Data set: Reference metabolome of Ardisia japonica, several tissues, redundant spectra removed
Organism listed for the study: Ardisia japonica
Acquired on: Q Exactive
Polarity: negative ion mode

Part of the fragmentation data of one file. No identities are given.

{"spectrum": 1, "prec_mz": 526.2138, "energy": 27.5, "peaks": [[61.9883, 100]]}

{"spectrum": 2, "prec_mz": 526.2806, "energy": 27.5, "peaks": [[54.9851, 63], [81.8896, 47], [152.9962, 70], [209.8179, 54], [293.1765, 100], [393.3318, 62]]}

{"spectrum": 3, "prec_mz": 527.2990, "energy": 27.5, "peaks": [[59.0136, 55], [96.9600, 98], [247.2057, 43], [255.2322, 82], [259.7979, 36], [321.2066, 90], [349.2002, 78], [391.2130, 40], [407.2060, 66], [409.2229, 33], [452.4603, 31], [495.2222, 52], [504.1525, 40], [527.3022, 100]]}

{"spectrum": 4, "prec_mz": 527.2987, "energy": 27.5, "peaks": [[59.0138, 14], [78.9588, 22], [82.9544, 31], [96.9601, 46], [160.8420, 100], [428.1060, 15], [492.0766, 41], [527.3005, 48]]}

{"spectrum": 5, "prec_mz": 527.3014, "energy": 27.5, "peaks": [[201.0559, 4], [215.0334, 2], [228.0416, 4], [229.0505, 12], [230.0570, 2], [341.1721, 4], [342.1808, 3], [385.1620, 3], [454.3088, 7], [455.3166, 100], [456.3179, 5], [483.3107, 4], [512.3157, 4], [527.2980, 62]]}

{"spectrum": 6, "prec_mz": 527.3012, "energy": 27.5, "peaks": [[122.0373, 4], [137.0243, 3], [138.0324, 11], [151.0402, 7], [165.0556, 4], [228.0425, 4], [229.0498, 10], [454.3083, 7], [455.3171, 100], [456.3196, 5], [479.2786, 6], [497.2928, 18], [512.3139, 28], [527.3063, 60]]}

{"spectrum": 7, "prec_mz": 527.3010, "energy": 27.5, "peaks": [[123.0084, 11], [189.0193, 5], [265.1437, 7], [299.1656, 4], [327.1590, 4], [353.1396, 4], [355.1535, 4], [385.1636, 5], [397.1632, 9], [422.2822, 5], [495.2729, 4], [496.2823, 15], [499.3038, 4], [527.3004, 100]]}

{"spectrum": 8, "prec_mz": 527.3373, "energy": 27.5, "peaks": [[122.0375, 7], [123.0452, 6], [137.0247, 6], [138.0323, 30], [151.0399, 14], [165.0555, 7], [215.0350, 5], [229.0506, 13], [341.1761, 4], [455.3170, 89], [479.2807, 9], [497.2938, 34], [512.3142, 39], [527.3336, 100]]}

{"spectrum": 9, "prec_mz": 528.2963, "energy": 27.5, "peaks": [[61.9883, 100]]}

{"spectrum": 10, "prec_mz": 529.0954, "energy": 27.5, "peaks": [[59.0138, 3], [80.9168, 7], [151.0036, 13], [178.9990, 7], [243.0299, 5], [245.0452, 3], [255.0300, 17], [271.0248, 36], [300.0275, 75], [301.0351, 50], [341.0133, 6], [383.0258, 15], [447.0931, 100], [448.0966, 4]]}

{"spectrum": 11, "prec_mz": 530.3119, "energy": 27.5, "peaks": [[61.9883, 100]]}

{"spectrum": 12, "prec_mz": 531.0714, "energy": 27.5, "peaks": [[59.0138, 3], [164.0114, 9], [165.0190, 3], [183.0300, 3], [190.0274, 2], [192.0064, 100], [193.0139, 57], [194.0129, 4], [207.0297, 29], [234.0170, 6], [235.0246, 4], [493.0986, 91], [494.1022, 4], [495.1037, 15]]}

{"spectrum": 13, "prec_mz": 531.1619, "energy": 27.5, "peaks": [[125.0244, 14], [166.0271, 5], [177.0196, 5], [190.0275, 8], [192.0063, 69], [193.0144, 21], [194.0221, 16], [205.0139, 5], [207.0297, 36], [222.0169, 5], [234.0168, 27], [249.0401, 10], [312.0499, 19], [327.0719, 100]]}

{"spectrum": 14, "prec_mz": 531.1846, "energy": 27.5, "peaks": [[59.0138, 4], [61.9883, 2], [71.0138, 4], [82.9541, 100], [85.0294, 2], [101.0243, 3], [125.0243, 2], [399.2381, 3]]}

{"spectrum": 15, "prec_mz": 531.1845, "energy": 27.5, "peaks": [[59.0138, 4], [71.0138, 4], [82.9542, 100], [89.0243, 2], [101.0245, 3], [167.0500, 3], [209.0609, 5], [225.0553, 2], [253.0505, 34], [271.0606, 2], [399.2375, 2]]}

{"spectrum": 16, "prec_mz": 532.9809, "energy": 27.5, "peaks": [[59.0137, 67], [132.9821, 2], [174.9924, 35], [217.0028, 100], [374.9917, 72]]}

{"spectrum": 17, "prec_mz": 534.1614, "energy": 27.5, "peaks": [[61.9883, 100], [125.0244, 10], [161.0245, 5], [287.0561, 3]]}

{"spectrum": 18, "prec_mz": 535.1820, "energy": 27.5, "peaks": [[59.0137, 9], [71.0138, 5], [89.0244, 3], [101.0245, 4], [123.0452, 46], [125.0243, 7], [161.0244, 3], [161.0973, 6], [167.0349, 100], [191.0351, 5], [205.0868, 7], [223.0974, 15], [311.0769, 8], [535.1782, 63]]}

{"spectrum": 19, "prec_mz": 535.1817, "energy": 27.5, "peaks": [[59.0138, 22], [71.0139, 14], [123.0452, 20], [125.0244, 18], [152.0118, 12], [153.0192, 12], [161.0972, 22], [167.0350, 65], [205.0869, 24], [223.0974, 64], [311.0771, 100], [320.0489, 12], [385.1519, 13], [535.1791, 77]]}

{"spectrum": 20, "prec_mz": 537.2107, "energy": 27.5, "peaks": [[59.0137, 93], [73.0294, 42], [77.0807, 30], [101.9693, 33], [125.0242, 56], [222.2256, 31], [228.9563, 30], [231.7482, 32], [337.2370, 100], [338.2406, 45], [488.2105, 32], [493.2829, 49], [519.2550, 55], [537.2076, 92]]}

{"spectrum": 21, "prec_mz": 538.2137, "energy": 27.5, "peaks": [[61.9883, 100]]}

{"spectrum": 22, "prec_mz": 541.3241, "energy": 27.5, "peaks": [[60.9930, 13], [61.9883, 2], [88.9880, 100], [89.0244, 19]]}

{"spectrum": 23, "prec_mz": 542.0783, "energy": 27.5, "peaks": [[124.0166, 5], [125.0247, 7], [168.0064, 4], [169.0138, 7], [192.0064, 40], [193.0141, 50], [194.0208, 4], [207.0295, 10], [211.0245, 9], [234.0171, 6], [235.0251, 4], [313.0552, 4], [479.0831, 100], [480.0846, 4]]}

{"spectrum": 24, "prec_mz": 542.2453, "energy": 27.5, "peaks": [[61.9883, 100], [479.0830, 2]]}

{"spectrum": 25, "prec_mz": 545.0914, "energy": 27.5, "peaks": [[59.0138, 6], [151.0037, 8], [178.9982, 5], [214.0268, 3], [242.0220, 5], [259.0242, 4], [270.0173, 5], [271.0248, 28], [287.0197, 15], [316.0220, 87], [317.0291, 15], [357.0104, 5], [399.0202, 20], [463.0881, 100]]}

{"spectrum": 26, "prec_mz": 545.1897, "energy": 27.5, "peaks": [[59.0137, 3], [71.0138, 4], [78.9590, 9], [79.9575, 2], [96.9601, 100], [96.9693, 17], [101.0243, 2], [545.1907, 6]]}

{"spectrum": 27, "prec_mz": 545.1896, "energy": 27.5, "peaks": [[71.0137, 3], [78.9590, 7], [79.9573, 3], [96.9601, 100], [96.9693, 15], [170.9974, 3], [198.9924, 2], [221.1545, 15], [259.0134, 2], [413.1516, 3], [447.2238, 3], [545.1948, 18]]}

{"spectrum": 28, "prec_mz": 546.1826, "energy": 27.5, "peaks": [[59.0138, 7], [61.9883, 100]]}

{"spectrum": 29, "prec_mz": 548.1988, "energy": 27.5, "peaks": [[59.0138, 10], [61.9883, 100]]}

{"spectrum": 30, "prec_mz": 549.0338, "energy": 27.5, "peaks": [[59.0138, 7], [99.9258, 10], [101.0244, 2], [116.9286, 100], [505.2659, 7]]}

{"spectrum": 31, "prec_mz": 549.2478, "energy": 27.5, "peaks": [[59.0144, 4], [61.9888, 2], [80.9168, 2], [124.0165, 2], [287.2025, 2], [351.2174, 100], [352.2203, 3]]}

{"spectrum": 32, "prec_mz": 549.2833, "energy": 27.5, "peaks": [[55.9389, 40], [61.9883, 100], [70.9768, 49], [123.8333, 42], [160.8414, 43], [277.2163, 58], [290.9677, 47], [293.1752, 56], [304.9130, 40], [356.9348, 38], [520.7897, 39]]}

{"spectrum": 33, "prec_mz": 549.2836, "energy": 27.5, "peaks": [[61.9880, 63], [61.9936, 31], [69.8927, 100], [69.8961, 59], [76.0489, 35], [77.0869, 41], [90.0165, 36], [94.9253, 40], [160.8414, 46], [162.8394, 49], [211.9525, 45], [247.1486, 40], [415.9806, 42]]}

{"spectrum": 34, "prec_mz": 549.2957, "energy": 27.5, "peaks": [[59.0138, 2], [79.9573, 2], [96.9601, 100]]}

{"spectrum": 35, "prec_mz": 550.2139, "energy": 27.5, "peaks": [[61.9883, 100]]}

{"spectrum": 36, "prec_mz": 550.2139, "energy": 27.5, "peaks": [[61.9883, 100]]}

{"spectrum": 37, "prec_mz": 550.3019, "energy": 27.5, "peaks": [[61.9883, 100]]}

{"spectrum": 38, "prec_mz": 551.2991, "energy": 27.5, "peaks": [[61.9884, 12], [75.0086, 11], [135.0298, 11], [156.1989, 12], [277.1807, 22], [279.2346, 14], [293.1749, 19], [305.1755, 19], [321.1704, 18], [333.1706, 16], [363.1815, 11], [467.1913, 100], [469.1970, 25], [551.3038, 10]]}

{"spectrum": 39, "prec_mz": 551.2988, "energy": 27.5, "peaks": [[53.9158, 12], [61.9883, 22], [80.9167, 39], [91.1012, 10], [94.9249, 28], [193.1236, 13], [211.9365, 13], [264.2501, 14], [311.1690, 14], [423.2179, 20], [439.2144, 21], [467.1938, 15], [469.2583, 100]]}

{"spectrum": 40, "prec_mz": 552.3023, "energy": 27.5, "peaks": [[61.9883, 100]]}

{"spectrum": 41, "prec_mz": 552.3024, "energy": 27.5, "peaks": [[61.9883, 100]]}

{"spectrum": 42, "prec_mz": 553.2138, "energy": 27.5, "peaks": [[60.9930, 14], [88.9880, 100], [89.0244, 17]]}

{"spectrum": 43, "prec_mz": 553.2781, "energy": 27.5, "peaks": [[96.0216, 2], [124.0165, 6], [152.0114, 7], [237.1493, 6], [265.1442, 100], [266.1477, 2], [553.2758, 6]]}

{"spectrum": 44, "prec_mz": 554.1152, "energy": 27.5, "peaks": [[61.9883, 100]]}

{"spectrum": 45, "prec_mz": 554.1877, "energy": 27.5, "peaks": [[61.9883, 100], [88.9880, 5], [96.9601, 2]]}

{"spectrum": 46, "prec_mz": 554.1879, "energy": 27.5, "peaks": [[61.9883, 100], [88.9880, 3], [96.9601, 2]]}

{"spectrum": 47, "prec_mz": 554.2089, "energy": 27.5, "peaks": [[61.9883, 100]]}

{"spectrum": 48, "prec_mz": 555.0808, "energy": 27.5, "peaks": [[59.0137, 4], [61.9882, 8], [96.9601, 7], [98.9557, 5], [99.9260, 11], [100.9335, 9], [115.9207, 14], [116.9286, 100], [125.0242, 4], [142.9440, 4], [184.9184, 3], [207.1031, 3], [511.0913, 4], [555.0814, 15]]}

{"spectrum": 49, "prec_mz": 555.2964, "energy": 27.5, "peaks": [[80.9651, 9], [123.0087, 8], [149.0242, 8], [163.0405, 4], [438.1325, 18], [457.2214, 15], [481.1518, 59], [483.2740, 8], [493.2574, 5], [495.1685, 6], [496.1700, 12], [511.2693, 31], [540.1652, 23], [555.2933, 100]]}

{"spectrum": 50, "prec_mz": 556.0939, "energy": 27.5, "peaks": [[61.9883, 100], [150.0324, 5], [165.0559, 3], [192.0063, 18], [193.0143, 12], [207.0302, 6], [493.0987, 29], [508.2038, 4]]}

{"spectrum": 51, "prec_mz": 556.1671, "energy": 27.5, "peaks": [[61.9883, 100]]}

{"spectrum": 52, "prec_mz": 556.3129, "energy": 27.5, "peaks": [[59.0137, 5], [61.9882, 2], [71.0138, 3], [89.0246, 3], [101.0244, 3], [253.0931, 20], [277.2173, 100], [278.2209, 3], [279.2320, 6], [504.3072, 2]]}

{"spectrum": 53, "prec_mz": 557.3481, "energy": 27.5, "peaks": [[100.1032, 8], [508.2981, 8], [538.4129, 8], [557.3466, 100]]}

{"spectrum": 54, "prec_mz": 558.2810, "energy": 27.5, "peaks": [[61.9883, 6], [78.9591, 11], [140.0119, 3], [196.0380, 5], [279.2328, 100], [280.2372, 3], [476.2780, 39], [477.2828, 2]]}

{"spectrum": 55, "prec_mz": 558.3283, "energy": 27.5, "peaks": [[55.9343, 3], [59.0137, 5], [61.9882, 7], [78.9589, 9], [253.0918, 18], [279.2327, 100], [281.2478, 9], [349.2024, 4], [506.3253, 4]]}

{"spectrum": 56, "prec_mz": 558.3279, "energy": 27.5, "peaks": [[59.0138, 4], [61.9883, 5], [71.0138, 2], [89.0243, 2], [101.0243, 3], [235.0815, 2], [253.0925, 14], [279.2328, 100], [280.2372, 2], [281.2473, 3]]}

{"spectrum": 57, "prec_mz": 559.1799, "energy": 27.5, "peaks": [[59.0138, 4], [61.9883, 7], [66.9591, 2], [80.9170, 2], [82.9541, 100]]}

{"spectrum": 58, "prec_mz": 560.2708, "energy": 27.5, "peaks": [[61.9883, 100]]}

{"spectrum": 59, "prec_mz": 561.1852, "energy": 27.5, "peaks": [[71.0138, 2], [78.9590, 6], [79.9573, 2], [96.9601, 100], [561.1868, 7]]}

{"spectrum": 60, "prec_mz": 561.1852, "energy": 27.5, "peaks": [[71.0138, 2], [78.9590, 6], [79.9573, 2], [96.9601, 100], [561.1868, 7]]}
